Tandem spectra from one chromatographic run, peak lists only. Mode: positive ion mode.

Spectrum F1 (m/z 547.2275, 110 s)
M/Z: 547.225; 152.107; 121.063; 234.076; 544.169; 265.114; 252.087; 206.083; 97.024; 127.037; 132.045; 218.076; 511.214; 260.103; 282.029; 134.042; 145.050; 175.035
abundance: 100; 36; 28; 23; 13; 8; 7; 7; 7; 7; 7; 7; 6; 6; 6; 6; 6; 6

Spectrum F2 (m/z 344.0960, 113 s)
M/Z: 134.058; 344.098; 237.030; 309.095; 207.068; 81.067; 135.059; 207.016; 217.075; 83.012; 294.063; 122.026; 245.144; 255.058; 99.881; 135.988; 121.063; 148.046
abundance: 100; 18; 10; 9; 9; 9; 9; 8; 8; 8; 8; 8; 7; 7; 7; 7; 7; 7

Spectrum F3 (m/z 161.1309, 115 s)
M/Z: 161.130; 119.084; 136.952; 91.055; 146.108; 105.066; 113.961; 120.087; 118.064; 137.968; 131.077; 139.981
abundance: 100; 17; 13; 11; 11; 10; 9; 8; 7; 7; 6; 6

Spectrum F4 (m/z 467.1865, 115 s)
M/Z: 467.187; 289.054; 153.128; 245.062; 135.116; 290.057; 465.178; 465.235; 127.037; 162.135; 159.838; 301.116; 133.051; 295.095; 451.126; 134.063; 175.038; 306.126
abundance: 100; 69; 12; 9; 6; 6; 6; 6; 5; 5; 4; 4; 4; 4; 4; 4; 4; 4

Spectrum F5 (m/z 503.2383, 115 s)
M/Z: 503.236; 131.048; 148.075; 190.086; 217.121; 173.095; 152.102; 132.052; 199.113; 161.129; 127.037; 275.089; 191.104; 293.099; 193.047; 159.088; 159.117; 137.062
abundance: 100; 43; 24; 22; 17; 15; 13; 12; 10; 8; 8; 8; 8; 8; 7; 6; 6; 6

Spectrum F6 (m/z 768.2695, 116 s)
M/Z: 768.272; 207.064; 152.103; 520.218; 175.037; 121.063; 208.065; 344.094; 351.104; 369.119; 87.065; 521.230
abundance: 100; 96; 27; 27; 18; 15; 9; 7; 7; 5; 4; 4

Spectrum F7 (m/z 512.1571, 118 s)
M/Z: 229.084; 391.137; 230.088; 175.037; 512.159; 159.043
abundance: 100; 18; 16; 12; 5; 4

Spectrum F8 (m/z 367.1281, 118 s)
M/Z: 365.077; 147.040; 203.071; 221.086; 365.137; 207.067; 295.095; 126.055; 301.138; 163.151; 295.151; 173.063; 238.067; 217.100; 352.089; 251.054; 291.073; 305.130
abundance: 100; 92; 65; 41; 35; 19; 19; 18; 17; 16; 16; 15; 15; 15; 15; 14; 14; 14

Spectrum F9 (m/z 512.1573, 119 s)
M/Z: 229.084; 391.136; 230.088; 175.037; 512.156; 392.137
abundance: 100; 31; 19; 15; 8; 6

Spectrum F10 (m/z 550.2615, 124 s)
M/Z: 550.263; 121.063; 191.105; 152.105; 209.117; 203.068; 173.096; 547.235; 532.264; 122.068; 219.100; 223.040; 192.109; 131.048; 189.009; 207.064; 532.221; 548.247
abundance: 100; 20; 12; 10; 7; 7; 5; 3; 3; 2; 2; 2; 2; 2; 2; 1; 1; 1

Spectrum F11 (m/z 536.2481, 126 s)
M/Z: 536.249; 223.095; 121.026; 152.106; 121.063; 367.135; 385.149; 205.085; 209.149; 161.132; 534.218; 207.067; 224.098; 534.185; 159.108; 533.170; 145.054; 520.223
abundance: 100; 29; 13; 10; 10; 4; 3; 3; 2; 2; 2; 2; 2; 2; 1; 1; 1; 1

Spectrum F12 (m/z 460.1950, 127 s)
M/Z: 460.192; 147.042; 121.064; 457.245; 213.149; 416.200; 152.107; 458.246; 159.116; 245.011; 323.069; 314.101; 328.111; 409.189; 349.097; 245.110; 177.018; 177.127
abundance: 100; 85; 30; 26; 23; 21; 20; 19; 17; 12; 12; 11; 10; 10; 10; 9; 8; 8

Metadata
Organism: Citrus sinensis
Mass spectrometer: maXis 4G
Preparation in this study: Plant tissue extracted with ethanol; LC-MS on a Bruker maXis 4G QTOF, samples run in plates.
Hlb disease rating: 2
Health: Unclassified
Strain: Parson Brown
Genotype: rootstock: Sour Orange
Material: Leaf
Project: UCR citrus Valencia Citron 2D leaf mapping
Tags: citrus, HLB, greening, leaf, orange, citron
